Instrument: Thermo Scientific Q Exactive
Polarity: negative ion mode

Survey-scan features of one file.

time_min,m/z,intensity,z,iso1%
8.93,426.026,6.3e4,-,-
8.94,140.964,1.1e5,-,-
8.95,132.868,1.0e5,-,-
8.95,135.045,9.2e4,-,-
8.95,271.998,7.1e4,-,-
8.95,134.865,6.1e4,-,-
8.96,124.984,1.3e5,-,-
8.96,282.948,6.4e4,-,-
8.96,224.906,5.0e4,-,-
8.97,140.963,1.2e5,-,-
8.99,200.945,2.7e5,-,-
8.99,216.919,5.4e4,-,-
9.00,181.938,3.3e5,-,-
9.00,335.065,1.6e5,1,15
9.00,157.976,7.0e4,-,-
9.00,158.934,6.6e4,-,-
9.00,260.953,4.8e4,-,-
9.01,235.953,1.8e5,-,-
9.02,301.887,5.2e4,-,-
9.03,236.988,1.1e5,-,-
9.03,178.951,6.1e4,-,-
9.04,119.077,3.0e5,-,-
9.04,181.014,9.2e4,-,-
9.04,187.905,4.5e4,-,-
9.05,118.942,3.6e5,-,-
9.05,260.873,1.2e5,-,-
9.05,404.044,1.1e5,-,-
9.05,189.052,7.8e4,-,-
9.06,314.877,1.5e5,-,-
9.06,218.905,1.0e5,-,-
9.06,456.808,7.4e4,-,-
9.06,358.841,7.1e4,-,-
9.06,232.883,5.0e4,-,-
9.06,180.942,4.9e4,-,-
9.06,154.966,4.6e4,-,-
9.06,192.948,4.5e4,-,-
9.07,97.959,2.9e5,-,-
9.07,196.885,2.8e5,-,-
9.07,178.963,2.4e5,-,-
9.07,143.916,2.3e5,-,-
